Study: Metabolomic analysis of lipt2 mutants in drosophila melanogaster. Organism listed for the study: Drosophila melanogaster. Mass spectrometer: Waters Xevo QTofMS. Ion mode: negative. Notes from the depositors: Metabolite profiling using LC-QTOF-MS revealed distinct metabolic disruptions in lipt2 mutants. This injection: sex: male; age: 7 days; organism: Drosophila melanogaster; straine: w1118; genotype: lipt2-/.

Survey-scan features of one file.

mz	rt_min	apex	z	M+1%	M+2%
184.064	11.72	1.0e1	-	-	-
115.077	11.72	5.1e0	-	-	-
87.010	11.73	1.3e1	-	-	-
104.953	11.73	6.1e0	-	-	-
142.018	11.74	2.0e1	-	-	-
100.937	11.74	1.1e1	-	-	-
165.016	11.74	1.0e1	-	-	-
91.006	11.74	4.1e0	-	-	-
135.045	11.76	1.7e1	-	-	-
134.943	11.76	1.2e1	-	-	-
244.163	11.76	1.0e1	-	-	-
143.029	11.77	1.8e1	-	-	-
92.929	11.77	1.3e1	-	-	-
154.053	11.78	1.5e1	-	-	-
89.026	11.79	1.9e1	-	-	-
154.049	11.79	1.5e1	-	-	-
228.167	11.79	5.8e0	-	-	-
181.072	11.80	2.3e1	-	-	-
202.100	11.80	1.6e1	-	-	-
450.912	11.80	5.1e0	-	-	-
118.970	11.81	1.3e1	-	-	-
219.045	11.81	1.1e1	-	-	-
165.020	11.81	7.3e0	-	-	-
73.030	11.81	4.1e0	-	-	-
60.018	11.84	1.1e1	-	-	-
74.939	11.84	1.0e1	-	-	-
129.015	11.84	8.2e0	-	-	-
87.044	11.85	1.3e1	-	-	-
130.943	11.86	1.8e1	1	17	-
282.125	11.86	7.5e0	-	-	-
94.924	11.86	5.7e0	-	-	-
142.021	11.87	1.7e1	-	-	-
111.080	11.87	1.3e1	-	-	-
238.989	11.87	7.1e0	-	-	-
240.955	11.87	6.1e0	-	-	-
145.046	11.87	5.1e0	-	-	-
205.087	11.87	2.7e0	-	-	-
229.125	11.88	6.1e0	-	-	-
195.810	11.90	1.4e1	-	-	-
99.047	11.90	7.3e0	-	-	-
144.974	11.91	1.8e1	-	-	-
199.807	11.91	8.1e0	-	-	-
322.952	11.91	6.1e0	-	-	-
101.025	11.91	5.1e0	-	-	-
143.032	11.92	1.8e1	-	-	-
129.092	11.92	7.1e0	-	-	-
170.084	11.93	1.3e1	-	-	-
100.933	11.93	1.3e1	-	-	-
313.216	11.93	6.5e0	-	-	-
163.033	11.93	5.1e0	-	-	-
239.102	11.94	2.1e1	-	-	-
254.972	11.94	1.0e1	-	-	-
96.963	11.94	1.0e1	-	-	-
158.183	11.94	4.2e0	-	-	-
102.060	11.94	4.1e0	-	-	-
155.000	11.94	4.1e0	-	-	-
117.029	11.95	4.0e0	-	-	-
108.903	11.97	2.5e1	-	-	-
181.068	11.97	2.4e1	-	-	-
352.955	11.97	7.1e0	-	-	-
119.035	11.98	2.9e1	-	-	-
224.985	11.98	4.5e0	-	-	-
246.126	11.98	2.0e0	-	-	-
112.902	11.99	5.1e0	-	-	-
128.007	11.99	4.4e0	-	-	-
217.047	12.00	2.5e1	-	-	-
280.130	12.00	1.2e1	-	-	-
191.089	12.00	1.2e1	-	-	-
187.097	12.00	1.0e1	-	-	-
101.021	12.00	6.4e0	-	-	-
85.033	12.00	2.0e0	-	-	-
157.995	12.01	2.6e1	-	-	-
815.415	12.01	1.9e1	-	-	-
165.016	12.01	9.1e0	-	-	-
99.044	12.02	8.1e0	-	-	-
187.057	12.02	7.1e0	-	-	-
154.092	12.02	5.1e0	-	-	-
157.087	12.04	2.7e1	-	-	-
118.933	12.04	2.0e1	-	-	-
169.051	12.04	1.4e1	-	-	-
188.094	12.04	2.0e0	-	-	-
105.023	12.05	5.1e0	-	-	-
89.025	12.06	2.0e1	-	-	-
814.450	12.06	1.3e1	-	-	-
120.933	12.06	7.1e0	-	-	-
100.937	12.07	1.3e1	-	-	-
231.089	12.07	8.1e0	-	-	-
197.807	12.07	8.1e0	-	-	-
121.022	12.07	5.1e0	-	-	-
134.892	12.07	4.1e0	-	-	-
87.045	12.08	1.4e1	-	-	-
272.111	12.08	8.1e0	-	-	-
505.985	12.08	4.1e0	-	-	-
194.118	12.11	2.4e1	-	-	-
102.956	12.11	1.7e1	-	-	-
209.005	12.11	5.1e0	-	-	-
73.030	12.11	5.1e0	-	-	-
61.022	12.12	2.0e0	-	-	-
239.092	12.13	1.8e1	-	-	-
173.083	12.13	8.1e0	-	-	-
96.963	12.13	7.1e0	-	-	-
289.111	12.14	1.4e1	-	-	-
184.063	12.15	1.1e1	-	-	-
143.978	12.15	7.1e0	-	-	-
129.093	12.15	6.1e0	-	-	-
257.821	12.15	3.0e0	-	-	-
219.046	12.16	6.1e0	-	-	-
182.986	12.16	4.1e0	-	-	-
158.492	12.16	3.0e0	-	-	-
256.119	12.18	2.3e1	-	-	-
61.022	12.18	2.0e0	-	-	-
130.944	12.19	2.0e1	-	-	-
74.940	12.19	1.0e1	-	-	-
118.971	12.19	9.1e0	-	-	-
144.975	12.20	1.6e1	-	-	-
92.929	12.20	1.0e1	-	-	-
257.108	12.20	8.0e0	-	-	-
182.082	12.20	6.1e0	-	-	-
114.897	12.20	4.1e0	-	-	-
224.129	12.21	1.7e1	-	-	-
280.129	12.21	1.2e1	-	-	-
288.120	12.21	1.1e1	-	-	-
197.809	12.21	8.1e0	-	-	-
252.089	12.21	6.1e0	-	-	-
117.017	12.22	1.2e1	-	-	-
197.084	12.22	4.7e0	-	-	-
202.096	12.23	1.3e1	-	-	-
142.018	12.26	2.5e1	-	-	-
238.995	12.26	1.1e1	-	-	-
450.923	12.26	3.0e0	-	-	-
217.047	12.27	2.7e1	-	-	-
144.131	12.27	2.0e0	-	-	-
191.095	12.28	1.2e1	-	-	-
111.082	12.29	1.3e1	-	-	-
113.099	12.31	8.1e0	-	-	-
85.031	12.31	3.0e0	-	-	-
197.807	12.32	6.1e0	-	-	-
159.999	12.32	4.1e0	-	-	-
219.048	12.33	8.4e0	-	-	-
74.943	12.33	7.1e0	-	-	-
161.090	12.33	6.1e0	-	-	-
223.022	12.35	7.4e0	-	-	-
132.947	12.36	2.7e1	-	-	-
89.025	12.36	2.1e1	-	-	-
87.045	12.36	9.2e0	-	-	-
120.927	12.36	9.1e0	-	-	-
111.084	12.37	1.1e1	-	-	-
264.133	12.37	4.1e0	-	-	-
134.943	12.39	1.4e1	-	-	-
60.015	12.39	6.1e0	-	-	-
175.041	12.39	5.1e0	-	-	-
78.915	12.39	2.0e0	-	-	-
227.083	12.40	4.1e0	-	-	-
108.902	12.41	2.5e1	-	-	-
172.097	12.41	2.0e1	-	-	-
197.811	12.41	7.1e0	-	-	-
143.074	12.41	5.4e0	-	-	-
156.081	12.41	4.1e0	-	-	-
179.043	12.42	6.1e0	-	-	-
130.948	12.43	1.9e1	-	-	-
117.020	12.43	8.1e0	-	-	-
60.020	12.43	6.1e0	-	-	-
296.133	12.44	1.7e1	-	-	-
92.930	12.44	1.3e1	-	-	-
94.927	12.44	8.1e0	-	-	-
144.977	12.46	1.7e1	-	-	-
175.096	12.46	6.9e0	-	-	-
155.069	12.47	2.4e1	-	-	-
100.934	12.47	1.3e1	-	-	-
280.129	12.47	1.3e1	-	-	-
115.000	12.48	7.8e0	-	-	-
114.058	12.48	4.1e0	-	-	-
169.051	12.49	1.1e1	-	-	-
142.021	12.50	2.0e1	-	-	-
102.958	12.50	1.5e1	-	-	-
352.951	12.50	6.1e0	-	-	-
130.944	12.51	2.1e1	-	-	-
87.006	12.51	1.1e1	-	-	-
99.042	12.53	6.1e0	-	-	-
91.009	12.53	5.1e0	-	-	-
118.934	12.54	2.0e1	-	-	-
209.080	12.54	7.8e0	-	-	-
119.035	12.55	2.6e1	-	-	-
157.089	12.55	2.5e1	-	-	-
92.934	12.55	1.2e1	-	-	-
61.018	12.55	2.0e0	-	-	-
108.904	12.57	2.4e1	-	-	-
157.994	12.57	2.4e1	-	-	-
223.021	12.57	8.1e0	-	-	-
152.047	12.57	3.4e0	-	-	-
91.056	12.58	2.2e1	-	-	-
118.972	12.60	9.4e0	-	-	-
101.060	12.61	4.1e0	-	-	-
259.113	12.61	2.0e0	-	-	-
200.098	12.62	2.2e1	-	-	-
87.010	12.62	1.2e1	-	-	-
74.943	12.62	8.6e0	-	-	-
420.920	12.62	3.0e0	-	-	-
87.049	12.63	1.5e1	-	-	-
111.086	12.63	6.1e0	-	-	-
